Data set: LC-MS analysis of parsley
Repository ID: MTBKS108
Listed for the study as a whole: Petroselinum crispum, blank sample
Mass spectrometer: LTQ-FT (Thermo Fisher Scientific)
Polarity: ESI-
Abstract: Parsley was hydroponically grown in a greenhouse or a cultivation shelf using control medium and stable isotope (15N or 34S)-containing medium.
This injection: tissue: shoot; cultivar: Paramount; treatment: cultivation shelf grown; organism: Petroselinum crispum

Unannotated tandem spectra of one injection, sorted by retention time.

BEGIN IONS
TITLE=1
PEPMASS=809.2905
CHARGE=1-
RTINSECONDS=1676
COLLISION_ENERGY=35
517.7227 100
562.0777 88
612.6564 72
614.1894 72
789.6683 63
677.0300 56
518.4635 52
518.0922 42
483.7277 42
614.7490 42
483.0753 41
480.4971 40
610.5680 35
519.2178 34
510.5164 27
561.6443 26
417.7743 24
325.1618 23
517.4827 23
517.3411 22
483.8096 22
517.3184 21
433.1491 19
440.8907 19
296.9107 19
325.1875 19
243.8572 18
440.4886 17
END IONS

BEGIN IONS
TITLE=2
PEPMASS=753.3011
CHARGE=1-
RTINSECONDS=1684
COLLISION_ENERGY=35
519.2183 100
516.9797 84
614.7469 72
748.6534 63
561.1968 60
677.0334 48
481.1365 48
483.7234 44
517.7216 41
614.1962 40
615.7905 39
517.3391 38
610.5719 38
560.7601 36
483.0764 33
537.1060 32
559.5069 30
400.4213 25
307.2973 22
560.3322 21
606.8317 21
320.9975 21
505.5278 20
234.2714 20
563.4030 20
570.2419 19
213.2594 19
564.2809 19
END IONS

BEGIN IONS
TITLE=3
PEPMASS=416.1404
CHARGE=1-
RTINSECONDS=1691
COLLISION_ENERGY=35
185.2120 100
330.0666 81
184.8477 77
232.0233 58
280.7014 57
376.2246 54
111.0187 54
184.8567 52
193.1448 51
195.7758 50
280.7436 49
395.1706 48
395.1974 48
269.1917 46
241.1192 46
111.0651 45
180.2285 45
156.9349 44
188.8392 41
149.8757 41
141.9252 40
299.1922 39
268.1733 39
268.1365 39
222.1785 39
110.9754 38
376.0785 38
280.7631 36
END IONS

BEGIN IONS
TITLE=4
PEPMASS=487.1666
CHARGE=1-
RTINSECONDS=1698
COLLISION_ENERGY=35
441.1982 100
441.1644 42
163.8759 27
459.4437 27
164.0531 26
325.1566 24
203.2394 22
477.9459 19
279.8192 16
132.0011 15
279.8371 14
193.0769 13
290.7020 13
164.0963 13
145.1666 13
317.7913 13
477.5650 12
178.1137 12
292.2193 12
136.0665 11
203.8726 11
136.0707 11
314.6861 11
203.8662 11
178.1202 11
221.8065 11
477.4186 10
477.7926 10
END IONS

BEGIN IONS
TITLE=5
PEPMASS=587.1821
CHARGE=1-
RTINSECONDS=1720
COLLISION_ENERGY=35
516.9782 100
562.0779 99
517.7201 82
562.9598 77
560.3275 58
564.2750 49
448.2628 44
520.7189 43
325.1655 43
483.0716 39
516.8470 37
480.1809 31
584.4395 29
517.5952 26
552.3737 22
314.2037 22
480.9797 22
171.1037 22
482.9369 21
449.7891 21
345.9921 20
524.0200 19
520.5743 19
433.5269 19
292.0195 19
292.0499 19
480.0852 18
480.4264 18
END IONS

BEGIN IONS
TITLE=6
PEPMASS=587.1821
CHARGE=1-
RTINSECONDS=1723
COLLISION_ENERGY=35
516.9769 100
561.2010 83
481.1389 76
563.8392 75
560.3245 71
483.7268 59
518.0997 57
562.9570 47
517.7144 42
517.8304 40
562.5099 35
168.9849 30
552.1917 29
429.1819 28
567.2589 28
150.8984 27
246.0275 26
528.9091 25
552.4572 25
517.0953 24
371.0006 23
224.9264 22
182.0050 22
540.9280 22
370.8966 21
540.8295 21
528.6525 21
480.5868 21
END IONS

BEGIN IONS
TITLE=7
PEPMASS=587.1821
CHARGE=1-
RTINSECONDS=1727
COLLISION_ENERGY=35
516.9785 100
562.9612 90
562.0778 88
560.3253 81
561.1993 55
483.7243 53
542.4058 41
176.1193 38
335.4140 36
482.4320 36
480.1816 33
206.2574 30
540.0991 28
482.9242 27
197.9549 24
493.9129 23
521.2542 21
162.1879 21
239.0083 20
221.9741 19
493.8666 19
222.0294 18
540.2137 18
396.8741 17
520.9678 16
239.1278 16
239.0479 16
561.9551 16
END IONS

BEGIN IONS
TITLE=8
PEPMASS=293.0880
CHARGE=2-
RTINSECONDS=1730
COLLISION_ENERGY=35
516.9756 100
563.8455 87
562.9561 47
560.3193 41
559.8918 40
449.3869 37
368.5225 36
298.1506 33
487.0144 32
95.6547 31
518.4645 31
310.1562 28
517.7165 27
102.9044 27
295.6767 26
563.0062 26
567.0915 25
470.9976 24
535.9481 23
183.7118 23
373.9492 23
517.2358 22
561.9285 21
71.6776 21
183.6913 21
72.2868 20
491.9712 20
552.5771 20
END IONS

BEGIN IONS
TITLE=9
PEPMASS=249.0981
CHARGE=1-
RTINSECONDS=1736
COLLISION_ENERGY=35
161.0644 100
118.0850 51
187.9148 46
164.9910 42
216.0511 41
198.0519 40
117.8368 39
146.9384 36
70.8878 34
106.9157 31
154.1641 30
134.1046 30
117.8644 30
82.9572 29
70.8864 28
82.9515 28
96.0956 27
96.0982 27
99.8739 26
198.0255 26
70.8822 26
70.8802 24
62.9902 24
END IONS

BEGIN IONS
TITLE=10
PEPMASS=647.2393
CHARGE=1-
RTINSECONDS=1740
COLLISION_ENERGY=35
517.7188 100
562.0786 81
516.9796 73
562.9586 64
560.3254 60
563.8336 54
394.8412 38
325.1660 37
413.7589 31
410.0417 26
531.3598 24
560.7568 24
629.2349 21
514.8354 20
454.5242 20
507.9240 20
530.7514 20
629.7941 19
409.8928 18
628.9438 18
391.3109 18
386.0349 17
386.1623 17
519.3544 17
350.0347 17
296.3152 17
518.9723 15
347.0591 15
END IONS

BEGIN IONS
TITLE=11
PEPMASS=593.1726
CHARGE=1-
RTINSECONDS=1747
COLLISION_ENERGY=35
562.9595 100
516.9775 81
483.7262 35
461.7903 34
539.6776 31
325.1808 31
583.1331 31
540.1275 24
540.3361 23
471.7366 23
480.3711 23
480.5025 22
543.6561 22
480.1784 21
315.6737 21
532.6268 20
168.2002 20
515.3331 20
240.2388 19
185.8174 18
514.7057 18
324.2128 17
572.6136 17
515.2875 17
562.8533 16
165.0510 16
236.8838 16
514.8462 16
END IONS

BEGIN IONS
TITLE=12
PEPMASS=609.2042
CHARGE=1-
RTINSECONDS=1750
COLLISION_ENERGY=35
516.9794 100
483.7278 80
526.9251 53
517.7227 53
429.9756 53
483.2589 51
587.3263 44
439.9690 38
483.1991 36
293.1348 36
527.0703 35
199.9870 35
531.4279 31
481.7785 30
517.7784 29
517.6024 29
439.8559 28
293.0858 28
559.8652 28
521.1730 27
521.0903 27
293.0974 26
END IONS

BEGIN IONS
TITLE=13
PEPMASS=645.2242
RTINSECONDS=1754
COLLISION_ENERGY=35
562.9584 100
560.3265 81
563.8488 66
517.7234 58
518.4662 50
615.7970 49
480.4957 46
483.0760 40
425.3947 36
520.3427 34
249.8719 32
217.8042 29
519.9633 27
506.4824 24
489.7517 24
531.0563 23
219.8754 23
634.9097 22
502.5388 20
530.8179 18
506.6598 18
482.5326 18
502.7774 17
219.2720 17
567.3607 17
519.4587 17
217.8264 17
562.7328 17
END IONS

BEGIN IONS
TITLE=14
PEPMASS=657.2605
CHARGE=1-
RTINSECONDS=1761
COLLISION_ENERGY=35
249.0980 100
517.7242 84
614.2076 68
614.7472 64
363.1658 59
516.9786 58
610.5685 42
518.4671 31
562.9623 27
450.5086 27
449.9436 26
615.7955 24
480.1739 24
559.8899 23
516.2426 22
613.6926 21
520.7184 19
611.6028 17
449.3814 17
407.1810 15
520.2143 15
614.3041 15
481.8872 15
174.0467 14
518.7167 14
208.0164 14
406.9995 14
422.0369 13
END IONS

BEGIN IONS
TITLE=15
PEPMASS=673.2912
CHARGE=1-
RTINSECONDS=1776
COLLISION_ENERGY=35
614.1896 100
562.9615 99
614.7511 91
309.1193 77
502.5201 73
610.5729 72
563.8375 70
516.9832 68
560.3324 61
479.8525 58
615.7991 52
263.2269 50
518.0931 49
517.3383 36
469.4304 33
255.2501 27
199.0473 26
518.9736 24
513.5317 24
563.6304 22
469.5066 22
560.0595 20
227.8747 20
502.4367 20
479.4381 20
414.6519 19
246.8418 19
513.4266 19
END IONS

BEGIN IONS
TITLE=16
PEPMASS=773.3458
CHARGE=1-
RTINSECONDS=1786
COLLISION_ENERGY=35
517.7213 100
562.9566 77
614.1754 77
747.0936 63
482.1030 49
561.2061 47
675.7609 44
614.7499 41
483.0762 39
560.3253 38
518.1019 38
516.2401 34
562.0804 33
747.8768 33
562.5150 32
518.5914 31
748.6553 30
723.9154 29
251.8485 29
624.6317 28
518.8401 26
612.6556 23
518.7499 21
481.5690 20
406.0371 18
251.2625 18
567.8499 18
540.8120 17
END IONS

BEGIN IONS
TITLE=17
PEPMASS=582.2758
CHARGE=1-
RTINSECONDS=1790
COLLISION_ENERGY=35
218.1037 100
562.0812 83
562.9548 67
479.8547 51
516.9796 49
483.7262 46
518.4667 38
395.8897 35
340.7874 34
219.1969 31
560.1865 30
518.7119 27
517.3477 25
517.6785 25
203.0553 25
516.8492 25
517.5964 23
458.7467 23
559.8765 22
320.6743 22
524.0143 19
458.5013 19
517.7170 18
519.5950 18
265.7377 18
209.7754 18
524.1448 17
458.5489 17
END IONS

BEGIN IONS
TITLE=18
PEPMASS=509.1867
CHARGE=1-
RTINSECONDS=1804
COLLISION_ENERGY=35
462.2064 100
311.0984 71
463.1855 37
480.1774 19
482.4298 17
325.1633 14
268.3293 11
425.6922 10
276.0722 8
463.0860 8
461.1621 8
232.2070 7
232.2372 7
484.6643 7
402.2146 7
251.0319 7
460.8667 7
276.0228 7
192.9928 6
325.0535 6
467.1898 6
417.3699 6
484.7213 6
417.4655 6
311.1475 6
484.4452 6
394.0331 5
END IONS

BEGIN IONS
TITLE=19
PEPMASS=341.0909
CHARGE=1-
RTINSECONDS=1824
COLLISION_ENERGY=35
161.0455 100
143.0349 57
295.1398 50
149.0454 25
159.0661 22
119.0349 18
113.0244 17
249.0973 13
179.0561 11
131.0352 8
251.2698 7
102.8743 6
266.7411 6
159.0294 5
85.1191 4
295.0844 4
149.9333 4
295.0273 3
306.9496 3
83.0138 3
143.0032 3
140.9528 3
222.9057 3
295.1661 3
289.1681 3
118.0248 3
140.9466 3
222.9220 3
END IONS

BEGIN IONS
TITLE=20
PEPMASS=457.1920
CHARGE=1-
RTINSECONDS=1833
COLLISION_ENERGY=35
411.1875 100
END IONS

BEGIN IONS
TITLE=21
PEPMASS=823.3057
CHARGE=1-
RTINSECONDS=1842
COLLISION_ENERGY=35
517.7216 100
614.7495 93
560.3279 71
519.2221 62
610.5762 61
563.8466 57
748.6588 53
483.0767 46
674.4903 45
483.7306 45
518.0891 34
611.2670 31
559.8942 31
519.9619 30
263.2240 29
524.5838 26
290.9348 25
550.3671 24
517.3487 23
612.6500 23
408.3775 21
516.8416 21
482.4331 21
747.8715 20
748.0180 19
541.2665 19
329.8566 18
569.1047 18
END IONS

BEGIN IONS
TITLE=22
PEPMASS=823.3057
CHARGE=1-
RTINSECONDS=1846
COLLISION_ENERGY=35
411.1515 100
412.1545 55
519.2181 5
563.8393 5
614.7438 4
561.2007 4
560.3280 4
747.0995 3
673.2370 3
610.5756 3
518.4694 3
612.6536 3
518.0890 2
394.8570 2
480.1786 2
520.0896 2
413.1596 2
518.8441 2
END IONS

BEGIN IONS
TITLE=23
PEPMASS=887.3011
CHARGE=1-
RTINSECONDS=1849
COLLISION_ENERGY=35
614.2175 100
517.7236 95
747.1007 73
560.3289 59
563.8430 53
475.1448 51
847.0887 46
483.7243 41
518.8429 39
519.2185 36
518.4697 35
613.6898 32
518.6026 26
561.6304 26
670.7209 26
517.6060 25
671.2315 25
560.1852 24
572.7934 24
334.6988 23
613.9878 22
518.3032 22
388.6866 22
518.7120 22
579.8143 21
273.9806 21
656.8203 21
657.6287 20
END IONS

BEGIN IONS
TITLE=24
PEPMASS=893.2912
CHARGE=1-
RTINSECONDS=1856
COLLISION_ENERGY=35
843.1088 100
748.6552 70
561.2010 64
747.0930 54
560.7623 49
610.5732 43
839.1787 42
673.2250 41
483.0740 40
845.1026 37
481.7811 36
613.6995 35
511.0859 34
495.2376 33
614.2073 33
251.2742 30
433.0925 30
480.0876 28
751.7866 27
480.1729 25
451.0732 24
519.3051 23
482.8481 23
562.5167 22
483.2919 21
475.8282 21
519.5975 20
580.8920 19
END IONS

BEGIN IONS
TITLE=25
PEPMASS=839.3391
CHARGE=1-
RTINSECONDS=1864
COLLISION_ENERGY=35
614.7456 100
519.2173 92
517.7182 91
612.6544 88
747.1036 48
748.6524 42
483.7251 40
613.7017 40
671.9717 36
563.8386 35
560.3264 34
610.5761 34
422.1221 30
393.3821 26
615.8018 24
449.9446 24
541.4783 20
260.1718 20
450.0212 19
563.5087 19
537.4478 19
620.4415 19
683.5522 19
517.8460 17
290.9153 17
563.3810 17
600.8497 17
620.0386 16
END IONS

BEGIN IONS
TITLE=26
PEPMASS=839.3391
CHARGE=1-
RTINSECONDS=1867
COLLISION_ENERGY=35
747.1000 100
517.7219 72
482.1028 72
610.5760 66
560.3264 58
502.5239 50
263.2280 50
564.2965 48
518.8411 47
561.2022 46
746.5687 38
560.7595 35
290.9391 33
254.0196 31
492.5862 30
334.2829 30
334.1592 26
291.0188 26
587.2847 25
485.0603 25
469.3676 25
482.2176 25
510.4799 24
342.2001 24
420.2592 24
784.9733 23
368.4268 23
717.6880 22
END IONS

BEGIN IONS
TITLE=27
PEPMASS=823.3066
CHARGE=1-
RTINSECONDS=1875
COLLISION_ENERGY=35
562.9588 100
519.2147 95
614.7492 86
614.1978 80
560.3268 54
482.1040 51
747.0998 48
483.0764 48
677.0327 45
450.5085 40
562.5279 26
564.6234 23
551.1611 22
289.8331 22
501.4204 22
669.4446 21
538.6384 21
289.9244 20
744.4980 19
375.9658 19
749.9578 19
801.3829 18
539.1881 18
639.9271 18
550.7712 18
563.0218 18
564.2741 17
746.3055 17
END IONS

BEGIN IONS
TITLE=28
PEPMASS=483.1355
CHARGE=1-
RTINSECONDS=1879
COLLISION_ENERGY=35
439.1455 100
END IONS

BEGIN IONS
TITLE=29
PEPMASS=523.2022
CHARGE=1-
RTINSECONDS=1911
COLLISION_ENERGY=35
516.9802 100
477.1981 82
479.8535 58
325.1563 44
450.5054 39
502.5139 34
480.1787 33
394.8385 29
517.5983 21
233.9989 19
480.2757 19
203.9879 18
405.9680 17
203.9475 17
517.1412 16
518.3379 15
340.3238 15
233.9866 14
480.5107 14
235.2407 14
203.9974 13
END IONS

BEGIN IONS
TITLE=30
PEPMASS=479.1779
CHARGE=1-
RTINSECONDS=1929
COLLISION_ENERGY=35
420.1606 100
193.0354 87
363.1661 57
337.0777 30
419.1572 25
461.1679 9
347.1711 8
235.0460 6
175.0248 5
355.0885 4
421.1718 3
307.0991 3
435.7264 2
191.8829 2
136.9419 2
191.0564 2
END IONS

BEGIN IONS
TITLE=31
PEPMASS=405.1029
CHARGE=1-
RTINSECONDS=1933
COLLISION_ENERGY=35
359.1354 100
345.1555 79
363.1682 15
301.1664 10
143.1543 9
360.7987 9
359.0608 6
184.0959 5
275.8635 5
313.7569 5
313.7299 5
133.9199 5
205.0824 5
359.2153 5
205.0914 4
133.9152 4
276.0129 4
136.9149 4
124.0108 4
184.1032 4
309.1968 4
154.1796 4
205.1039 4
123.9856 4
124.0143 4
184.0842 4
205.0709 4
275.8910 4
END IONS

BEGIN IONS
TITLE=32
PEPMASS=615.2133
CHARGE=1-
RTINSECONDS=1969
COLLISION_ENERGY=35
519.2200 100
612.6473 89
516.9776 81
561.2015 42
559.4489 41
561.6332 36
394.8195 36
539.5964 29
516.8755 29
562.0009 23
394.7563 23
450.7975 21
556.6642 21
178.8664 21
457.2630 20
298.2193 19
531.1950 19
163.8654 18
243.7749 17
345.4028 17
556.2559 17
556.4769 17
457.2191 16
517.5306 16
163.8412 16
457.1629 15
518.8302 15
518.6194 15
END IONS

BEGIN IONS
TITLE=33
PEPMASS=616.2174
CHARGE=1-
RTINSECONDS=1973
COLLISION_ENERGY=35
517.7230 100
612.6567 97
614.1749 75
516.9764 70
562.9597 43
325.1535 37
517.3487 36
560.3307 34
610.5795 27
191.7843 27
518.8419 24
263.2217 23
559.4631 21
534.6635 20
534.7383 20
379.4680 20
595.8074 19
517.1961 18
177.0153 18
215.8730 17
561.8475 17
413.3857 16
519.1544 16
596.0698 16
515.6752 16
272.3116 16
187.0656 15
517.1328 15
END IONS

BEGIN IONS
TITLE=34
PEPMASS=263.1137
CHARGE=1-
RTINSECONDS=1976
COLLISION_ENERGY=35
251.2561 100
177.9409 85
204.9958 66
73.0776 62
73.0829 56
216.1413 51
64.9192 48
216.1757 45
203.9632 44
170.9501 43
115.9767 43
245.8245 43
98.0679 42
170.9346 41
115.9715 40
154.9825 40
154.9492 38
150.8137 37
170.9555 37
204.9676 36
110.0544 36
112.1088 35
END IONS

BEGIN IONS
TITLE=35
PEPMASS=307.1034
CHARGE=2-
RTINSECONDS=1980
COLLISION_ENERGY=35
516.9760 100
560.3328 38
519.2141 36
325.1599 36
517.7162 36
263.2258 35
519.5952 33
480.4904 30
78.9672 29
575.2797 27
438.2224 27
575.1868 24
196.8174 24
408.8427 23
470.6173 23
455.4372 22
518.2518 22
591.8239 22
470.8693 22
91.0914 21
591.6414 21
153.4122 21
177.9129 20
93.9430 20
99.6978 20
166.9136 20
152.9333 20
177.8950 19
END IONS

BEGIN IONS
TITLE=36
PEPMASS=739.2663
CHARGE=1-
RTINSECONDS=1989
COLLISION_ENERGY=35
431.1568 100
394.8248 100
560.7656 92
483.7252 76
325.1496 73
632.6257 67
520.0959 61
606.0822 58
520.3358 57
517.6011 55
540.4100 52
586.4713 52
519.6558 50
450.5125 48
355.3512 47
385.4346 46
426.4709 46
402.0324 44
208.7527 42
450.4708 42
508.9166 42
194.1022 41
606.1785 41
259.2934 41
223.0433 41
606.3962 41
375.1927 40
521.1071 40
END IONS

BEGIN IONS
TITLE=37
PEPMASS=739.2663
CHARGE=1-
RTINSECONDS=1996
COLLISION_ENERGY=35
431.1566 100
562.0778 11
519.2181 10
614.7459 9
432.1608 9
561.2006 8
263.1142 7
563.8380 7
560.3250 7
614.1901 7
516.9773 6
610.5710 6
482.0990 4
520.2195 4
483.7272 3
484.2245 3
615.8074 3
503.8807 3
481.8946 2
532.1860 2
400.7655 2
380.3555 2
418.9890 2
259.7522 2
563.5309 2
560.9362 2
502.8155 2
END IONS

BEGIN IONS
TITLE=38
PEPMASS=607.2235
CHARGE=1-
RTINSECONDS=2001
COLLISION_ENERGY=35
562.9578 100
425.1941 97
327.7453 92
562.0759 91
516.9680 87
235.1369 86
307.0861 81
481.1343 80
552.5893 68
437.7991 61
437.7613 57
563.0809 57
214.0721 55
222.7880 50
484.1611 48
241.0374 47
517.6016 46
380.2130 44
552.0505 43
214.1349 43
517.2362 42
517.0814 41
185.0338 41
517.1653 40
437.4503 39
416.4958 39
576.5327 38
553.6171 37
END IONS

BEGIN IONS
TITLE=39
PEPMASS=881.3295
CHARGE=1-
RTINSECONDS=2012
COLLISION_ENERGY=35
614.7479 100
562.0798 92
560.3268 70
516.9811 69
614.1858 60
677.0347 51
482.1060 48
563.8456 46
839.1762 43
610.5695 42
502.5143 42
480.4944 39
674.4914 38
450.5062 37
562.5175 29
263.2263 26
528.3638 26
480.1737 25
612.4683 25
546.8855 24
526.6440 24
526.2940 23
736.3457 23
821.1708 23
630.5271 22
614.9449 22
552.9421 20
821.4269 19
END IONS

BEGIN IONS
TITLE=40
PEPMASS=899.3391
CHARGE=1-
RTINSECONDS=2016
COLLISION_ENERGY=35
843.1060 100
614.7500 76
614.1826 69
561.2029 68
747.0983 60
516.9769 58
560.3295 51
405.1790 48
847.0790 40
482.1042 35
750.2163 33
613.7011 30
563.8492 29
448.2592 26
671.9808 24
560.7620 24
330.2688 21
676.7756 19
486.4611 19
614.6262 18
711.5789 18
846.5386 18
676.5971 17
614.5663 17
448.0817 16
560.0617 16
876.8231 16
497.3907 16
END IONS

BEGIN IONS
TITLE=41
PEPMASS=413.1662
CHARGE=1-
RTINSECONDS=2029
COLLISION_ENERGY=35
325.1563 100
306.2248 74
205.0520 69
112.8540 60
116.9087 56
163.8629 55
128.8380 55
219.9905 54
185.8335 53
132.8374 53
110.8951 52
116.9108 51
153.1346 51
239.9924 50
163.8712 49
144.9503 48
340.9545 48
340.7500 47
239.9305 47
163.8782 46
220.0411 45
186.9123 45
144.9756 44
144.9444 43
100.0421 43
186.9255 43
239.8847 42
205.0066 41
END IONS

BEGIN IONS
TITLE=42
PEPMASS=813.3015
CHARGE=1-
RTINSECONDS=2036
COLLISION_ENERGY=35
614.7472 100
562.0770 91
517.7241 86
483.7252 63
610.5723 49
519.4712 41
747.0883 41
518.4676 38
518.0967 36
685.2844 35
480.4983 31
562.5243 28
613.7030 26
561.6348 23
516.4517 22
252.0376 22
676.5764 22
614.2599 22
355.8697 21
480.8226 21
512.9819 21
431.6716 20
532.8511 20
564.1628 20
789.3111 20
365.7201 20
447.6813 20
517.5976 19
END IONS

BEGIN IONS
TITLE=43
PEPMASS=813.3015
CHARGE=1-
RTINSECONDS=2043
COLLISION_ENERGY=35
445.1357 100
446.1393 64
517.7234 15
516.9807 14
562.0756 13
614.7480 13
502.5061 8
748.6406 6
561.2040 6
325.1529 5
516.2304 5
530.2758 5
672.9094 4
518.0975 4
540.7513 4
561.6461 4
520.7214 3
501.0880 3
283.2543 3
540.6757 3
562.5181 3
446.3357 3
446.4980 3
517.8187 3
708.6744 3
767.2460 3
522.9028 3
750.6640 3
END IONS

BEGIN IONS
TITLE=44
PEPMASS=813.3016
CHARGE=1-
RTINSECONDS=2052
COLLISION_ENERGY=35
748.6545 100
517.7245 100
614.1595 81
747.0961 77
562.0769 74
561.2039 66
518.4684 62
560.3328 54
483.7248 48
518.8427 44
677.0276 42
560.7585 41
615.2563 33
517.5998 32
521.4751 31
614.7440 30
791.0181 27
789.6620 25
521.1562 25
561.6425 24
247.8940 24
748.3931 24
267.9899 23
450.0565 23
502.2509 22
614.0319 22
282.8672 21
746.8010 21
END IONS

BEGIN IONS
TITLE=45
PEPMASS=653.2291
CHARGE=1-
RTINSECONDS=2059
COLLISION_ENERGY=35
517.7222 100
562.0799 92
614.7460 80
614.1904 75
609.1494 45
450.5096 36
519.2218 34
559.4540 32
502.5224 32
483.7264 30
562.5197 29
285.0630 27
517.3486 23
561.6399 20
445.7690 19
647.2252 18
613.8018 18
529.2036 17
528.4604 16
506.6144 16
500.5717 16
517.6198 15
483.4524 15
500.5040 14
528.5854 14
325.9633 13
646.8876 13
647.3752 13
END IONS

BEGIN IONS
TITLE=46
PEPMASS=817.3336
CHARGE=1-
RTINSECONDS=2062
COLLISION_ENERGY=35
517.7210 100
516.9807 82
560.3298 77
747.1025 77
610.5762 75
561.2050 66
562.0787 62
519.2178 59
614.1920 53
481.1411 50
748.6524 43
560.7685 40
614.7363 37
480.4989 36
532.9052 34
519.4731 32
671.9594 31
389.7711 27
741.8180 27
517.5926 26
519.0988 23
517.3496 23
224.9472 22
714.7344 22
614.9095 21
615.1204 21
354.7115 20
802.0399 19
END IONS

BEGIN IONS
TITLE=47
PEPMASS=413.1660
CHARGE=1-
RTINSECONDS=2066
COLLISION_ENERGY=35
367.1600 100
END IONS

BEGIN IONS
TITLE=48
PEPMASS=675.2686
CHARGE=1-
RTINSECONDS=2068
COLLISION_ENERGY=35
517.7235 100
263.1143 89
562.0732 78
614.1791 72
561.2003 60
519.2191 55
611.6029 44
449.3798 39
673.2363 34
562.5202 31
613.7135 27
515.5235 27
517.6033 26
580.8296 24
555.8043 24
562.7892 23
520.0992 22
612.4320 21
518.5927 21
518.8428 21
544.0267 20
489.2368 20
486.7936 19
456.4105 19
399.7352 18
613.6138 18
456.3383 17
520.2059 16
END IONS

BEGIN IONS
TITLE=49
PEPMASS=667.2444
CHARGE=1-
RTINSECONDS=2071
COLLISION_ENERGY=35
519.2158 100
562.9567 91
517.7200 70
614.7472 56
518.4689 54
483.7242 51
562.0748 51
614.1803 47
610.5649 43
482.1024 41
502.5093 39
561.6417 23
372.7651 23
654.8694 21
393.7935 21
561.3306 20
514.9113 20
518.3137 19
517.3463 19
263.2223 18
186.8312 18
393.6949 18
493.6861 18
227.1643 17
562.8491 17
562.6730 17
609.7859 17
481.2068 17
END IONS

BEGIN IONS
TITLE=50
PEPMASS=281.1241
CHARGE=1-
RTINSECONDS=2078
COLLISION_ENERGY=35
161.8615 100
150.9911 87
77.0036 84
185.2058 78
224.9523 71
211.9125 70
224.9605 70
150.9811 67
161.8555 66
259.9263 66
224.9246 65
118.0783 63
110.0979 59
171.2186 58
146.0120 55
170.8955 53
224.8826 53
89.1128 52
125.0013 52
108.1194 52
110.0931 51
259.9120 50
89.1044 49
140.8555 48
211.9026 48
161.8384 48
259.8950 47
108.1254 47
END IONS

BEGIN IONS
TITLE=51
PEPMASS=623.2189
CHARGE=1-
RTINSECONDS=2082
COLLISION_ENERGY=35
516.9753 100
561.2036 70
483.7294 59
394.8369 57
502.5250 55
610.5721 54
518.4669 46
520.7228 46
518.1006 42
485.0875 41
480.1792 33
481.0326 29
217.0991 27
560.7621 27
520.6075 24
517.9589 24
562.5162 24
450.5080 22
306.7342 22
293.8417 22
517.0986 22
518.6017 21
562.0782 21
174.8929 21
560.3270 20
382.4395 20
537.2914 20
552.7139 20
END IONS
